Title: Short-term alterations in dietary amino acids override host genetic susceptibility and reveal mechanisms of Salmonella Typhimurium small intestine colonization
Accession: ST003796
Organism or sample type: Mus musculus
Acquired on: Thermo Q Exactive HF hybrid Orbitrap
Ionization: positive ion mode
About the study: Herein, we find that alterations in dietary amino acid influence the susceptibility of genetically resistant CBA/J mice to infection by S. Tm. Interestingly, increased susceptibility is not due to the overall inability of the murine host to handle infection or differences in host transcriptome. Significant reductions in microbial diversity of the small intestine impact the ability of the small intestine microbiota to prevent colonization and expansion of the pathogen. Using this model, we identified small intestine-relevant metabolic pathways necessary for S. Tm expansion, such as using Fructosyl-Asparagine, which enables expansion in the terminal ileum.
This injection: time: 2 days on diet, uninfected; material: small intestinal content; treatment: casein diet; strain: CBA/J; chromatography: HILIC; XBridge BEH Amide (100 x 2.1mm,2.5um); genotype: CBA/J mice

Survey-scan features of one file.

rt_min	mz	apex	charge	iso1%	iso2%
1.55	114.091	6.6e5	-	-	-
1.55	518.314	6.3e5	-	-	-
1.55	499.348	6.2e5	-	-	-
1.55	700.337	5.4e5	-	-	-
1.55	416.228	5.1e5	-	-	-
1.55	565.323	5.0e5	-	-	-
1.55	270.191	4.6e5	-	-	-
1.56	536.325	2.0e6	1	37	29
1.56	483.327	1.3e6	-	-	-
1.56	468.308	1.2e6	1	29	-
1.56	456.332	7.1e5	-	-	-
1.56	516.300	2.6e6	1	25	-
1.56	542.324	2.1e6	-	-	-
1.56	529.294	1.5e6	1	27	-
1.56	566.363	7.6e5	-	-	-
1.56	547.359	6.9e5	-	-	-
1.56	578.336	5.4e5	-	-	-
1.56	614.426	5.1e5	1	41	-
1.56	648.374	4.8e5	1	51	-
1.57	418.331	8.3e5	-	-	-
1.57	514.303	1.3e6	-	-	-
1.58	573.357	7.9e5	-	-	-
1.59	466.279	9.6e5	-	-	-
1.59	1014.610	5.0e5	1	55	-
1.59	462.267	5.0e5	-	-	-
1.59	543.346	4.7e5	-	-	-
1.59	997.585	3.3e6	1	65	-
1.59	126.022	5.6e5	-	-	-
1.59	125.074	5.3e5	-	-	-
1.59	91.055	5.0e5	-	-	-
1.59	105.070	4.8e5	-	-	-
1.60	499.320	1.5e6	1	30	-
1.60	556.330	8.8e5	-	-	-
1.60	129.331	6.3e5	-	-	-
1.61	519.337	3.9e6	-	-	-
1.61	503.303	9.5e5	-	-	-
1.61	1016.627	8.3e5	1	52	23
1.61	478.262	6.9e5	-	-	-
1.62	580.351	3.1e6	1	30	6
1.62	520.330	8.9e5	-	-	-
1.62	1013.579	7.4e5	-	-	-
1.62	995.569	1.2e6	1	62	-
1.63	522.286	9.2e5	-	-	-
1.63	545.362	5.5e5	-	-	-
1.64	515.287	1.4e6	1	17	-
1.65	247.108	3.5e6	-	-	-
1.65	74.096	2.8e6	-	-	-
1.67	100.076	3.1e6	-	-	-
1.69	503.315	8.6e5	-	-	-
1.73	92.037	7.1e5	-	-	-
1.74	116.071	5.5e5	-	-	-
1.75	74.096	3.3e6	-	-	-
1.77	622.431	5.9e5	1	37	-
1.77	621.411	4.6e5	1	36	-
1.78	130.159	2.2e6	-	-	-
1.79	594.400	3.5e6	1	39	-
1.79	74.096	3.5e6	-	-	-
1.80	598.431	3.7e6	1	35	8
1.80	86.823	1.6e6	-	-	-
1.80	92.037	8.9e5	-	-	-
1.80	86.824	7.7e5	-	-	-
1.80	346.292	5.4e5	-	-	-
1.81	229.097	1.5e6	-	-	-
1.81	534.346	1.4e6	-	-	-
1.81	484.363	8.5e5	1	33	-
1.82	97.040	1.8e6	-	-	-
1.82	436.378	7.3e5	-	-	-
1.82	401.341	4.6e5	-	-	-
1.83	612.410	1.8e6	1	39	8
1.84	102.128	7.2e5	-	-	-
1.84	248.114	2.4e6	1	9	6
1.84	456.332	7.5e5	1	29	-
1.85	230.101	8.3e5	-	-	-
1.85	430.316	8.1e5	1	25	-
1.85	249.104	3.0e6	1	5	-
1.85	711.421	7.9e5	1	41	-
1.85	483.351	6.0e5	1	18	-
1.85	155.154	6.0e5	1	13	-
1.86	269.090	1.7e6	1	10	-
1.86	515.191	3.4e6	1	22	8
1.86	492.202	2.7e6	-	-	-
1.86	228.091	5.3e5	-	-	-
1.87	246.102	3.7e6	-	-	-
1.87	482.348	2.1e6	-	-	-
1.87	292.166	1.5e6	1	12	-
1.87	746.405	7.4e5	1	43	-
1.87	291.145	1.8e6	1	11	6
1.87	374.228	8.0e5	1	23	-
1.88	548.325	9.7e5	-	-	-
1.88	744.389	5.9e5	1	46	-
1.89	369.156	5.7e5	1	17	-
1.90	641.387	5.1e5	1	34	-
1.90	480.278	3.7e6	-	-	-
1.91	124.059	2.7e6	-	-	-
1.91	300.202	1.2e6	1	17	-
1.93	256.175	1.3e6	1	11	-
1.93	344.228	1.0e6	1	19	-
1.93	481.281	9.5e5	-	-	-
1.93	388.254	7.3e5	1	21	-
1.93	283.175	4.7e5	-	-	-
1.93	239.149	3.3e6	-	-	-
1.93	212.149	1.0e6	1	10	-
1.94	432.280	5.9e5	1	20	-
1.94	196.126	1.1e6	1	15	-
1.95	245.150	8.3e5	1	14	-
1.95	614.426	1.7e6	-	-	-
1.95	520.270	6.1e5	1	30	7
1.96	151.097	1.2e6	-	-	-
1.97	615.430	5.8e5	1	22	-
1.97	656.275	7.5e5	1	36	-
1.99	74.096	3.5e6	-	-	-
2.00	468.332	5.0e5	1	34	-
2.00	400.280	7.2e5	-	-	-
2.00	168.123	6.2e5	-	-	-
2.01	151.097	1.8e6	1	6	-
2.02	227.139	6.1e5	-	-	-
2.02	551.344	2.4e6	-	-	-
2.02	79.022	2.1e6	-	-	-
2.03	593.334	8.4e5	1	38	-
2.04	298.097	9.4e5	-	-	-
2.04	79.022	2.2e6	-	-	-
2.04	782.569	7.2e5	-	-	-
2.05	529.294	7.7e5	-	-	-
2.06	184.073	7.7e5	-	-	-
2.07	548.371	1.6e6	1	32	-
2.07	551.390	8.5e5	-	-	-
2.08	123.055	2.0e6	-	-	-
2.08	121.040	8.7e5	1	7	-
2.08	139.050	7.7e5	1	10	-
2.09	418.331	7.0e5	-	-	-
2.09	324.192	6.9e5	-	-	-
2.09	550.387	2.4e6	-	-	-
2.09	516.300	2.3e6	-	-	-
2.09	289.139	1.2e6	1	14	-
2.09	166.086	1.1e6	1	10	-
2.09	116.071	5.3e5	-	-	-
2.10	534.309	3.1e6	1	30	-
2.10	279.134	2.2e6	1	15	-
2.10	120.081	5.9e5	-	-	-
2.10	546.309	5.1e5	-	-	-
2.11	517.302	5.7e5	1	20	-
2.11	546.355	1.9e6	-	-	-
2.11	536.325	1.6e6	-	-	-
2.11	454.353	5.8e5	-	-	-
2.12	547.358	7.0e5	-	-	-
2.12	144.066	5.6e5	-	-	-
2.13	342.202	5.1e5	1	22	-
2.13	552.403	8.8e5	1	37	10
2.13	496.360	5.5e5	-	-	-
2.13	537.328	5.4e5	-	-	-
2.13	524.393	4.9e5	-	-	-
2.13	648.374	4.7e5	-	-	-
2.14	74.096	3.1e6	-	-	-
2.14	192.069	1.1e6	1	12	-
2.14	517.311	7.0e5	-	-	-
2.15	184.073	1.2e6	-	-	-
2.16	122.096	1.5e6	-	-	-
2.16	513.299	3.1e6	1	27	-
2.16	538.387	2.0e6	1	29	-
2.16	536.371	7.4e5	1	37	-
2.16	591.317	6.5e5	-	-	-
2.16	116.070	4.7e5	-	-	-
2.17	542.324	1.3e6	1	32	-
2.17	317.134	9.5e5	1	18	-
2.17	131.091	5.5e5	-	-	-
2.17	471.354	6.0e5	1	27	-
2.18	527.380	5.5e5	-	-	-
2.18	758.569	1.2e6	1	41	-
2.18	703.575	1.1e6	1	48	-
2.18	466.329	5.0e5	-	-	-
2.20	518.324	1.0e6	-	-	-
2.22	127.050	1.3e6	-	-	-
2.22	499.348	8.8e5	-	-	-
2.22	538.423	6.7e5	-	-	-
2.23	997.585	8.6e5	1	81	-
2.23	102.128	9.0e5	-	-	-
2.23	124.084	4.7e5	-	-	-
2.24	510.392	1.1e6	1	28	-
2.24	104.107	4.8e5	-	-	-
2.24	124.083	9.9e5	-	-	-
2.24	508.340	8.9e5	-	-	-
2.24	402.285	8.9e5	-	-	-
2.25	494.324	2.3e6	1	27	35
2.25	491.250	6.2e5	-	-	-
2.26	995.635	5.0e5	1	67	-
2.27	331.205	1.4e6	-	-	-
2.27	484.300	1.1e6	-	-	-
2.27	522.286	1.1e6	1	31	-
2.27	499.320	8.3e5	-	-	-
2.27	392.254	7.6e5	-	-	-
2.27	500.286	5.8e5	-	-	-
2.27	689.459	4.9e5	-	-	-
2.27	484.289	1.1e6	-	-	-
2.27	526.292	8.4e5	1	35	24
2.27	508.376	6.7e5	-	-	-
2.27	500.358	5.9e5	1	30	-
2.29	556.258	6.3e5	1	34	-
2.29	545.362	6.2e5	-	-	-
2.31	522.337	6.7e5	-	-	-
2.32	517.353	6.0e5	-	-	-
2.33	139.050	2.8e6	-	-	-
2.35	480.308	8.4e5	1	28	-
2.35	1016.627	8.5e5	1	61	22
2.35	561.337	7.3e5	-	-	-
2.35	125.074	5.7e5	-	-	-
2.36	995.569	2.2e6	-	-	-
2.36	981.621	1.0e6	-	-	-
2.37	1002.604	7.4e5	-	-	-
2.37	484.330	6.5e5	1	21	-
2.37	1031.610	5.1e5	-	-	-
2.37	500.326	5.0e5	-	-	-
2.39	483.328	3.9e6	-	-	-
2.40	996.573	1.3e6	-	-	-
2.40	468.308	1.3e6	-	-	-
2.40	517.312	8.4e5	-	-	-
2.40	129.331	6.7e5	-	-	-
2.40	500.287	6.6e5	-	-	-
2.40	982.624	6.1e5	-	-	-
2.40	516.289	4.8e5	-	-	-
2.40	638.347	8.9e5	-	-	-
2.40	478.293	6.1e5	-	-	-
2.41	466.289	1.3e6	-	-	-
2.41	650.390	5.2e5	-	-	-
2.41	121.040	5.2e5	-	-	-
2.41	91.055	4.9e5	-	-	-
2.42	462.267	5.0e5	-	-	-
2.43	515.287	3.1e6	-	-	-
2.43	457.338	1.2e6	-	-	-
2.43	870.554	5.4e5	-	-	-
2.43	478.262	8.4e5	-	-	-
2.44	1014.583	1.6e6	-	-	-
2.44	480.278	1.5e6	-	-	-
2.44	516.279	5.3e5	-	-	-
2.44	581.355	1.4e6	-	-	-
2.44	126.022	6.2e5	-	-	-
2.46	1013.580	2.5e6	-	-	-
2.46	1015.584	5.0e5	-	-	-
2.47	1030.606	8.3e5	-	-	-
2.47	468.345	1.6e6	1	27	-
2.48	346.197	5.8e5	1	16	-
2.50	454.293	2.1e6	1	27	-
2.50	556.330	7.7e5	-	-	-
2.50	656.314	4.8e5	-	-	-
2.53	358.270	2.8e6	1	20	-
2.53	489.310	4.7e5	-	-	-
2.54	176.074	2.2e6	-	-	-
2.55	455.323	6.8e5	-	-	-
2.56	74.096	3.0e6	-	-	-
2.57	457.211	6.4e5	-	-	-
2.57	399.224	4.8e5	1	22	-
2.58	243.134	5.5e5	-	-	-
2.58	74.096	2.9e6	-	-	-
2.58	92.037	8.0e5	-	-	-
2.60	560.336	6.9e5	-	-	-
2.60	546.320	5.1e5	1	34	-
2.60	450.267	6.1e5	-	-	-
2.61	566.336	8.3e5	1	29	-
2.64	124.039	6.4e5	-	-	-
2.65	92.037	7.7e5	-	-	-
2.65	124.039	1.0e6	-	-	-
2.65	100.112	4.9e5	-	-	-
2.66	925.520	1.9e6	1	52	14
2.67	942.546	8.4e5	1	52	-
2.68	124.039	1.3e6	1	6	-
2.69	486.288	6.7e5	-	-	-
2.70	376.227	9.0e5	1	17	-
2.70	92.037	6.9e5	-	-	-
2.70	116.071	4.7e5	-	-	-
2.71	97.076	4.8e5	-	-	-
2.72	559.341	6.1e5	-	-	-
2.72	786.600	5.2e5	-	-	-
2.73	443.323	8.5e5	-	-	-
2.73	97.076	5.8e5	-	-	-
2.73	261.145	2.1e6	1	13	-
2.74	332.181	1.8e6	1	14	-
2.74	392.254	1.1e6	-	-	-
2.75	132.102	5.3e5	-	-	-
2.75	92.037	7.0e5	-	-	-
2.76	116.071	5.0e5	-	-	-
2.76	1027.559	6.7e5	1	62	-
2.77	466.316	2.7e6	-	-	-
2.77	483.343	1.5e6	1	28	-
2.78	92.037	7.2e5	-	-	-
2.78	378.239	1.5e6	1	23	-
2.78	467.320	8.5e5	-	-	-
2.78	247.173	4.7e5	-	-	-
2.80	246.170	3.4e6	-	-	-
2.82	536.265	1.1e6	-	-	-
2.83	487.237	2.9e6	1	19	-
2.83	253.107	1.0e6	-	-	-
2.83	765.385	4.9e5	1	43	-
2.86	102.128	6.6e5	1	9	-
2.86	97.076	5.3e5	-	-	-
2.87	514.360	6.9e5	1	30	-
2.89	92.037	7.6e5	-	-	-
2.90	494.284	1.4e6	1	16	-
2.90	102.128	6.4e5	-	-	-
2.95	134.118	1.9e6	1	7	-
2.96	83.061	5.2e5	-	-	-
2.97	302.196	1.9e6	-	-	-
2.97	134.118	1.5e6	-	-	-
2.98	83.061	7.9e5	-	-	-
2.99	582.329	7.5e5	-	-	-
2.99	345.258	8.8e5	1	12	-
3.01	533.345	7.0e5	-	-	-
3.03	441.307	1.4e6	-	-	-
3.03	126.022	1.0e6	-	-	-
3.03	473.279	1.1e6	1	27	-
3.03	560.335	6.0e5	-	-	-
3.04	410.211	6.8e5	1	29	-
3.05	533.349	1.8e6	1	28	-
3.05	516.281	4.8e5	-	-	-
3.07	417.234	1.0e6	1	22	-
3.07	533.356	7.5e5	-	-	-
3.08	126.022	1.4e6	-	-	-
3.09	782.458	1.0e6	-	-	-
3.09	774.446	6.0e5	-	-	-
3.09	133.580	4.9e5	-	-	-
3.10	74.096	1.8e6	-	-	-
3.10	133.329	1.8e6	-	-	-
3.10	782.959	8.5e5	2	67	-
3.10	536.325	3.7e6	-	-	-
3.11	1049.620	1.6e6	-	-	-
3.11	92.037	1.0e6	-	-	-
3.11	533.363	5.7e5	-	-	-
3.11	159.117	4.6e5	-	-	-
3.12	438.239	1.5e6	-	-	-
3.12	500.295	1.4e6	-	-	-
3.12	500.284	1.3e6	-	-	-
3.12	429.307	1.0e6	-	-	-
3.12	1046.602	5.8e5	-	-	-
3.12	478.262	5.5e5	-	-	-
3.12	536.458	5.5e5	-	-	-
3.13	516.281	7.8e5	-	-	-
3.14	120.081	6.0e5	-	-	-
3.14	533.349	1.8e6	-	-	-
3.14	496.273	1.5e6	-	-	-
3.14	126.022	1.4e6	-	-	-
3.14	463.271	1.3e6	1	18	-
3.14	530.220	5.5e5	-	-	-
3.15	537.328	6.7e5	-	-	-
3.15	483.277	6.1e5	-	-	-
3.16	1040.103	1.0e6	2	91	-
3.16	74.096	2.0e6	-	-	-
3.16	516.281	6.5e5	-	-	-
3.17	158.154	5.8e5	-	-	-
3.18	794.462	5.6e5	-	-	-
3.18	497.276	4.9e5	-	-	-
3.18	1048.617	3.0e6	-	-	-
3.18	482.274	1.9e6	-	-	-
3.18	536.334	1.9e6	-	-	-
3.18	652.337	1.7e6	1	42	-
3.18	1034.594	1.6e6	1	27	-
3.18	497.305	1.2e6	-	-	-
3.18	559.341	1.0e6	-	-	-
3.18	133.331	1.0e6	-	-	-
3.18	114.619	7.8e5	-	-	-
3.18	1047.605	5.7e5	-	-	-
3.19	1029.575	3.6e6	1	64	-
3.19	126.022	1.3e6	-	-	-
3.19	1041.105	7.1e5	-	-	-
3.19	873.434	6.9e5	-	-	-
3.19	91.055	4.8e5	-	-	-
3.19	482.284	1.9e6	-	-	-
3.19	445.302	5.3e5	-	-	-
3.20	1032.091	7.4e5	-	-	-
3.20	773.944	5.8e5	-	-	-
3.21	359.146	8.2e5	-	-	-
3.21	516.317	5.4e5	-	-	-
3.21	126.022	1.3e6	-	-	-
3.22	516.281	7.2e5	1	27	-
3.22	233.158	6.7e5	-	-	-
3.23	229.118	1.4e6	1	13	-
3.23	439.242	5.2e5	-	-	-
3.24	394.161	5.9e5	1	25	-
3.25	118.123	5.6e5	-	-	-
3.25	362.211	1.2e6	1	22	-
3.28	515.287	3.5e6	-	-	-
3.28	514.360	1.0e6	1	32	-
3.28	530.315	8.3e5	-	-	-
3.28	516.281	6.5e5	-	-	-
3.28	1027.559	5.2e5	1	61	-
3.28	760.478	1.6e6	1	38	-
3.28	758.462	4.7e5	1	45	-
3.29	548.345	8.9e5	-	-	-
3.30	86.097	5.1e5	-	-	-
3.31	435.260	8.7e5	1	22	-
3.31	602.322	4.7e5	1	36	-
3.31	547.341	3.0e6	-	-	-
3.31	722.481	6.9e5	-	-	-
3.32	401.276	6.5e5	1	24	-
3.35	313.155	1.4e6	1	20	-
3.35	533.349	6.3e5	1	32	-
3.35	321.111	5.3e5	-	-	-
3.35	407.239	7.9e5	1	19	-
3.35	102.128	6.1e5	-	-	-
3.35	513.271	5.7e5	-	-	-
3.36	115.069	2.1e6	-	-	-
3.36	137.046	1.3e6	-	-	-
3.37	203.103	8.4e5	-	-	-
